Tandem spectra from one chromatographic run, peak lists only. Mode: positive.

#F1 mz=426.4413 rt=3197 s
ProductMz	relative abundance
370.4085	3
391.4090	3
408.4579	100
409.4013	11
426.4448	17

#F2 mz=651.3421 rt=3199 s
ProductMz	relative abundance
277.2583	9
295.2753	77
322.0107	41
341.3734	3
591.5681	3
593.4548	3
594.4730	9
595.4256	10
632.6055	9
633.7439	28
634.3895	100

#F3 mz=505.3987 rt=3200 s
ProductMz	relative abundance
137.1090	2
167.1870	3
193.2372	2
221.1645	3
281.1804	3
283.1446	3
323.3862	4
361.3594	2
375.4504	3
417.3585	4
421.4685	3
445.5007	5
446.4976	3
448.4316	3
449.4724	12
460.4752	4
469.6559	5
475.5020	66
476.5634	3
477.5728	4
487.5139	100
497.1940	4

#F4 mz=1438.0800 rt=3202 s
ProductMz	relative abundance
706.6617	100
707.6585	13
708.6505	4
720.6732	14
721.6656	2
730.7339	10
731.7985	18
732.6898	95
733.6030	2
746.7133	12
889.8715	5
890.7842	3
915.7546	6
1379.2109	5

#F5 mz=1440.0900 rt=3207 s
ProductMz	relative abundance
706.6890	73
707.6833	87
708.6629	30
720.6957	9
721.6787	14
722.6956	5
732.6765	74
733.6978	100
734.6766	32
746.6636	10
747.6984	15
748.7415	5
889.7334	5
890.8230	5
915.7670	4
916.7366	6
917.8431	4
1380.2754	7
1381.2437	7

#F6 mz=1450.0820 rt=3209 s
ProductMz	relative abundance
706.6530	80
707.3038	2
718.7692	18
720.6820	12
732.6977	25
744.6899	100
745.6406	3
746.7365	4
758.6937	12
889.7966	5
915.7441	3
927.8347	7
1391.2446	7

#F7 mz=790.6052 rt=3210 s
ProductMz	relative abundance
184.0463	10
603.6849	8
604.7004	13
605.7056	100
649.6313	74
731.6667	4
732.6938	16
772.8245	3

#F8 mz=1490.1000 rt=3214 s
ProductMz	relative abundance
706.7028	55
707.6847	54
708.6772	16
721.7927	8
732.7398	87
733.7133	100
734.7023	25
746.6958	14
747.7362	17
756.6870	82
757.7025	100
758.6901	37
770.7186	14
771.7715	17
782.7001	64
783.7260	82
784.7120	28
797.7365	13
916.8320	7
966.8422	7
1430.2076	15
1431.2253	11

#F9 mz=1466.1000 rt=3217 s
ProductMz	relative abundance
732.6788	82
733.6659	100
734.6401	25
746.6942	12
747.6821	14
748.6792	4
915.7512	5
916.7422	6
917.6934	2
1406.2382	4
1407.2972	3

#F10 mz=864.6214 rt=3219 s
ProductMz	relative abundance
540.6140	24
679.7722	10
702.7415	4
732.6925	18
733.6746	100
806.8369	3

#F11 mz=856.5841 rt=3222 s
ProductMz	relative abundance
184.0037	100
184.8255	3
308.1244	5
526.4427	3
601.7080	7
673.7045	5
769.4437	3
796.5681	11
797.6987	26
798.7394	2
821.9258	2
824.8792	2
838.9092	9
839.8535	2

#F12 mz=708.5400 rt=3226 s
ProductMz	relative abundance
124.9995	3
184.0728	100
185.0763	26
186.0770	12

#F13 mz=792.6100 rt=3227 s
ProductMz	relative abundance
124.9993	3
146.9812	22
184.0727	100
185.0760	5
186.0771	2
587.5031	8
609.4823	11

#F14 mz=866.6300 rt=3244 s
ProductMz	relative abundance
184.0858	5
563.6512	3
606.7061	3
610.8641	2
611.6537	5
625.6768	4
626.3381	2
680.8018	3
681.8043	19
725.7059	3
732.6780	2
733.7046	15
734.7384	43
735.6919	100
736.7871	4
782.6324	5
806.5714	3
808.5769	11
834.7360	2
848.8209	17
849.6759	3

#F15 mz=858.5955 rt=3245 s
ProductMz	relative abundance
184.0235	100
184.8454	3
264.3275	7
516.6153	13
518.6012	2
534.7138	13
546.4447	3
570.5017	2
673.7117	6
771.6547	3
798.7773	3
799.7166	4
840.8290	4

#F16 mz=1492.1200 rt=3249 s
ProductMz	relative abundance
732.6946	84
733.6840	91
734.6634	24
746.6759	13
747.6788	13
748.7528	4
758.6951	83
759.6872	100
760.6759	29
772.7133	12
773.7250	15
774.7337	5
915.7007	5
916.7903	6
941.7551	4
942.7637	6
943.7610	2
1432.1912	8
1433.2214	5

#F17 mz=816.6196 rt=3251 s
ProductMz	relative abundance
184.0865	9
629.7321	12
630.7760	15
631.6760	100
632.4120	2
633.6368	4
675.7291	7
718.6783	3
757.6322	18
758.9069	6
798.9781	3

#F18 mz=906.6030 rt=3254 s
ProductMz	relative abundance
281.1517	8
309.2549	11
310.1948	6
327.0441	7
341.0887	12
355.2210	15
356.1713	11
429.1828	46
602.9783	8
604.7806	8
649.7325	11
650.6334	18
651.6776	100
707.1432	6
760.8121	8
761.7355	10
846.5978	33
847.7063	22
848.7219	14
870.8531	11
888.9005	62
890.0079	14

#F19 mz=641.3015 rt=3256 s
ProductMz	relative abundance
249.2316	4
267.2445	56
340.0413	21
622.9343	5
624.2607	100

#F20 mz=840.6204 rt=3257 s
ProductMz	relative abundance
653.6736	7
654.7162	12
655.6864	100
699.6929	18
742.7017	2
781.6495	3
782.7322	4
822.7881	5

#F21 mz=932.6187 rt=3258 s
ProductMz	relative abundance
324.2231	8
364.3194	30
383.4135	34
605.6553	14
627.5925	9
628.5214	7
653.7427	8
655.5925	7
677.1340	8
706.7845	7
728.6448	7
746.5316	100
747.6632	19
790.5825	7
801.7953	7
868.5774	8
870.0791	8
872.6406	13
896.8411	12
900.7871	26
914.6949	78
915.7887	13

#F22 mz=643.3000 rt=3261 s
ProductMz	relative abundance
267.2972	29
340.0685	9
341.0473	4
342.1252	12
623.8498	3
625.5947	30
626.4137	100

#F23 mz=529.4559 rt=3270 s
ProductMz	relative abundance
161.0963	3
204.1981	3
235.2528	4
247.9217	3
249.2074	5
268.3038	4
347.4072	3
384.4061	6
413.2961	16
414.0527	5
469.2634	4
471.4790	5
472.4383	3
473.4449	26
485.6591	4
493.6899	4
494.7605	4
497.5470	5
501.5794	7
510.7370	27
511.6062	100
512.5436	19

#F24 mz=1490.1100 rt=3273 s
ProductMz	relative abundance
732.6814	95
733.6268	4
746.6954	15
758.0480	5
758.7153	100
759.6825	3
772.7283	14
915.7871	5
941.8224	7
1431.2306	6

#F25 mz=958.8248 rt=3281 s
ProductMz	relative abundance
255.2416	18
283.2316	10
308.0644	11
331.2246	12
333.1184	14
352.1267	15
354.2445	14
383.3496	19
390.3451	28
605.8542	15
665.5928	10
772.7191	90
773.7499	15
796.7065	12
895.7432	11
898.3201	11
901.0424	20
922.6877	27
923.5520	25
926.8896	33
940.8459	100
941.9860	28

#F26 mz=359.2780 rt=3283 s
ProductMz	relative abundance
117.0481	5
133.0269	6
135.0347	73
149.1742	9
159.1414	6
161.1220	5
169.1362	5
173.1327	11
185.2033	5
191.1035	11
197.1754	10
201.1438	13
211.2495	7
247.1650	100
261.2849	6
267.3090	7
275.2886	7
285.2458	8
299.3474	9
303.3512	19
341.3012	48
342.2313	12

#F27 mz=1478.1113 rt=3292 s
ProductMz	relative abundance
720.6516	84
732.6681	6
734.6793	13
746.6867	7
758.6520	100
759.6016	4
760.7134	2
772.7102	12
903.6707	5
941.7205	5
942.7832	2
1419.2549	6

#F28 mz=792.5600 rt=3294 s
ProductMz	relative abundance
184.1087	16
605.6765	11
606.7070	19
607.6958	88
649.6581	7
650.7241	14
651.6609	100
652.6884	3
733.5967	2

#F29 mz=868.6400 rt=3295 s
ProductMz	relative abundance
148.1121	5
184.0728	75
189.1701	4
195.1931	3
217.0735	3
220.0239	3
228.7824	3
233.0680	28
234.0708	7
246.0880	100
255.2320	5
263.0666	4
280.9432	3
337.1356	4
466.3496	4
533.5438	3
549.8931	4
631.1958	5
645.6188	4
771.6204	3
800.3180	4
844.2753	4

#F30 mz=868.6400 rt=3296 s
ProductMz	relative abundance
184.1481	9
246.1782	53
255.1923	9
262.1948	9
559.6526	12
586.5598	9
613.6732	38
623.7067	12
682.9930	9
683.7972	97
727.6461	10
783.6980	18
790.6849	9
805.9093	9
809.3151	61
810.4642	100
823.6583	8
832.7087	9
836.8329	52
839.5302	10
850.6377	50
851.6906	36

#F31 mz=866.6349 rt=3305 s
ProductMz	relative abundance
184.1687	3
468.3620	2
563.4956	3
593.5945	2
611.6925	3
625.5259	2
681.7372	67
725.8212	4
734.8353	8
735.7964	12
773.8821	4
807.8649	3
808.7357	100
848.6292	12
849.4127	4

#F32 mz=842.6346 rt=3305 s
ProductMz	relative abundance
184.0536	5
655.6437	13
656.6668	18
657.6776	100
658.6753	4
659.6886	2
783.6774	16
784.6257	3
824.7621	4

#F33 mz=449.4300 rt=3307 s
ProductMz	relative abundance
179.1100	7
197.1222	10
211.2139	13
221.1755	8
225.1355	16
239.1849	16
253.2021	17
267.2129	21
281.2310	26
291.3259	10
295.2445	24
309.2621	28
323.3066	28
337.3098	20
351.3408	19
365.3514	27
375.3893	7
379.3944	15
393.4305	16
403.4265	16
413.4334	8
431.4531	100

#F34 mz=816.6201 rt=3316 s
ProductMz	relative abundance
184.0774	8
629.7492	6
630.6564	10
631.6796	100
632.5101	3
675.6692	49
757.7762	6
758.7494	7
798.9200	3

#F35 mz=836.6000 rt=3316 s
ProductMz	relative abundance
184.0442	100
185.0319	23
186.0241	9
651.6257	10
738.6353	3
749.5941	3

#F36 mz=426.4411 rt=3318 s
ProductMz	relative abundance
170.1231	3
238.2425	4
258.2885	4
259.2735	32
301.1440	3
309.2271	8
317.3084	5
320.3814	4
343.2624	4
366.2094	5
367.3341	3
369.3737	5
370.4566	7
371.4106	3
380.3261	3
383.4503	3
384.4012	5
391.4031	5
396.4395	15
397.4436	5
408.3914	73
409.4558	100

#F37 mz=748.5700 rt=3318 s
ProductMz	relative abundance
184.0387	42
185.0059	12
186.0798	5
359.2904	23
361.3582	3
362.3041	2
388.2949	11
390.3174	100
624.5833	2
730.5742	21

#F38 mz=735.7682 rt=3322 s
ProductMz	relative abundance
184.0727	64
185.0764	12
186.0770	14
187.0791	3
368.3878	98
369.3910	100
387.2906	4

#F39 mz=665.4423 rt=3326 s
ProductMz	relative abundance
137.8894	5
144.8687	5
184.0728	100
185.0758	16
202.0668	5
225.1760	5
241.7705	6
309.2756	12
402.3881	5
446.7308	6
477.8480	5
496.2707	13
497.2728	23
509.5580	5
516.5471	5
613.3768	5
658.1614	5
665.4365	15

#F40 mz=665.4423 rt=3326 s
ProductMz	relative abundance
184.0452	17
371.1053	4
458.7246	3
524.6183	5
533.2651	5
552.4495	4
553.4570	8
581.5905	5
591.5981	7
605.7487	8
606.8820	6
607.8214	24
608.5179	47
609.4843	100
618.8485	4
628.8477	4
629.7332	7
630.6956	17
633.6340	4
646.7893	27
647.6299	58
648.6462	22

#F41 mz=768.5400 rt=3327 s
ProductMz	relative abundance
184.0569	4
585.6282	11
625.7019	9
626.7378	20
627.6694	100
709.5935	71

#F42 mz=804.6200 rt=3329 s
ProductMz	relative abundance
146.9815	9
179.9817	4
184.0729	100
193.0365	2
599.5017	4
621.4830	33
745.4760	14
761.4507	3

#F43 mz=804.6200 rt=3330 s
ProductMz	relative abundance
184.0708	12
605.6447	11
612.7357	2
619.6852	4
621.6024	16
649.6879	4
663.6212	20
745.6089	100
746.6320	4
761.5916	24
786.8193	5

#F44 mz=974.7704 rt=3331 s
ProductMz	relative abundance
184.0732	4
281.2468	14
281.7935	2
282.2500	6
309.2778	10
310.2814	9
368.3864	9
372.2068	2
383.1406	4
439.2020	39
495.2641	100
533.9510	2
551.3271	54
607.3897	8

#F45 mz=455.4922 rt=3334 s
ProductMz	relative abundance
97.1014	4
100.0755	10
109.1001	4
111.1176	4
114.0911	43
115.0944	11
123.1168	7
187.1428	21
203.1415	10
268.3019	4
336.3607	8
337.3642	41
343.0738	7
353.3955	27
355.3744	12
362.1271	4
394.4049	9
395.4059	100
399.1331	21
407.4434	4
425.4527	14
437.4453	7

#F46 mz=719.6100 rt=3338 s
ProductMz	relative abundance
184.1002	100
185.0507	4
576.6975	3
577.6400	4
578.6580	14
663.3542	2
701.7185	11

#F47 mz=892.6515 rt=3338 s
ProductMz	relative abundance
93.0961	4
106.8948	6
143.0285	5
170.8493	4
179.2096	4
184.0727	100
225.7862	4
227.2002	12
255.2324	16
261.0842	6
266.9583	4
283.2623	7
328.8831	4
340.6793	4
384.3210	5
514.3699	4
588.2020	5
659.5628	5
709.4178	10
722.3881	5
811.9837	5

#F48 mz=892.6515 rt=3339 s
ProductMz	relative abundance
550.6711	21
568.8162	6
637.7216	21
679.6671	6
706.8644	7
707.8025	100
709.5966	13
746.8632	17
747.7440	57
759.8804	7
760.7798	20
761.8063	62
796.3678	6
808.7561	8
832.6981	15
833.4854	15
834.7576	38
857.7712	9
860.9276	12
874.8965	88
875.8528	18
880.9537	9

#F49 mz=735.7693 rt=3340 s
ProductMz	relative abundance
184.0728	75
185.0763	20
186.0772	11
368.3881	100

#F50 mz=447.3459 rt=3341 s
ProductMz	relative abundance
85.0888	13
99.0773	10
141.0722	64
148.9501	5
289.1631	100
307.1914	34
428.4216	6
429.4414	11
431.1846	7

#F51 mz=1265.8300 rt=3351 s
ProductMz	relative abundance
309.3127	100
310.3825	66
441.4479	6
538.7011	5
566.9006	5
613.5356	3
628.4291	6
685.5201	4
756.8784	4
758.8555	12
761.9170	3
813.9739	6
855.6888	5
972.7783	7
1010.0548	8
1024.2540	3
1030.2616	3
1057.7930	3
1218.0383	3
1230.0255	4
1248.0004	8
1249.0861	18

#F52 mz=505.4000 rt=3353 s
ProductMz	relative abundance
221.1952	2
277.1964	3
281.1415	3
283.1137	3
365.4026	4
379.4313	3
387.3159	4
405.4921	3
416.8478	5
417.4837	3
429.5208	3
431.4733	3
435.4987	3
445.4774	10
446.5488	3
447.5295	6
449.5145	9
461.4580	4
473.5716	5
475.5715	6
487.4963	100
488.5327	16

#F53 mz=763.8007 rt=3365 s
ProductMz	relative abundance
184.0727	97
185.0764	16
186.0773	5
382.4031	100
387.2873	3
388.2905	3
578.5203	3
623.5038	3

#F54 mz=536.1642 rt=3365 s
ProductMz	relative abundance
147.0654	3
149.0446	52
167.0551	16
221.0838	11
223.0631	11
225.0424	4
239.0944	7
281.0507	64
299.0612	100
326.9648	5
341.0173	9
344.9757	22
355.0691	3
359.0280	17
415.0359	51
503.1065	3

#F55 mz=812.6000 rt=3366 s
ProductMz	relative abundance
184.0318	100
185.0203	27
186.0147	10
207.9455	6
605.7125	7
627.6284	20
714.7480	6
725.6476	7
753.6194	19

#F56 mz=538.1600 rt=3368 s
ProductMz	relative abundance
149.0445	62
150.0435	8
151.0411	19
167.0551	17
221.0836	11
223.0642	13
225.0582	6
239.0938	8
281.0505	49
282.0510	23
283.0476	57
299.0610	81
300.0616	39
301.0582	99
343.0147	11
346.9734	15
359.0280	8
361.0252	21
415.0355	15
416.0362	15
417.0338	100
505.1044	26

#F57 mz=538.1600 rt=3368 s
ProductMz	relative abundance
281.1062	8
282.1086	4
283.1001	11
504.3184	3
505.2148	38
520.4362	12
521.2330	100

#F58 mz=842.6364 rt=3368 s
ProductMz	relative abundance
95.0850	6
115.0042	4
115.9838	5
124.8417	4
184.0727	100
227.1986	19
243.8509	3
255.2317	9
260.7159	4
281.2469	5
283.2629	12
307.2583	6
337.3533	3
386.7426	5
482.8583	4
526.3881	4
657.5704	12
659.4911	13
701.5405	6

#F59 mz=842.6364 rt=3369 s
ProductMz	relative abundance
184.0164	3
255.2293	3
576.7081	3
655.5746	5
656.7618	10
657.7101	100
658.4746	3
659.7063	2
701.6460	76
783.6445	18
784.8281	13
810.7946	3
824.8276	7
825.8535	3

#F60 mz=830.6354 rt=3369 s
ProductMz	relative abundance
146.9812	53
184.0726	40
246.0880	20
247.0918	10
248.0943	2
341.3037	4
487.2209	3
625.5168	16
647.4985	100
771.4895	15

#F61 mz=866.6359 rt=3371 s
ProductMz	relative abundance
184.1225	2
479.4574	2
480.3209	4
504.4040	4
505.4198	6
506.4088	7
609.6960	5
610.6315	13
611.6330	51
681.6986	100
725.7310	3
734.7500	4
735.7871	21
807.0204	3
808.5734	8
834.9130	6
848.8564	19

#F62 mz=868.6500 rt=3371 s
ProductMz	relative abundance
92.9751	4
95.0857	5
106.9249	4
127.0119	4
146.9818	6
184.0728	100
246.0884	16
262.0832	45
274.9938	4
307.2623	69
337.3139	6
398.1682	4
416.7031	4
425.9241	4
513.4809	4
580.4605	4
588.2307	4
612.5448	4
683.6036	4
685.5128	9
719.8879	4
839.4284	4

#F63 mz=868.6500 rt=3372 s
ProductMz	relative abundance
246.1743	8
262.1105	20
307.3124	71
490.5215	9
612.9480	11
613.6395	27
627.6663	14
681.7305	19
682.7229	8
683.6990	100
685.6417	7
727.7136	32
736.7765	7
795.1212	9
808.1740	10
808.9688	27
809.7915	60
810.7565	55
819.8477	17
836.7698	19
850.7629	45
851.6322	10

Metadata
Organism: Homo sapiens
MS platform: LTQ Orbitrap Velos
Time: 24 h
Material: primary lung fibroblasts
Treatment: icMERS-CoV infection
Method: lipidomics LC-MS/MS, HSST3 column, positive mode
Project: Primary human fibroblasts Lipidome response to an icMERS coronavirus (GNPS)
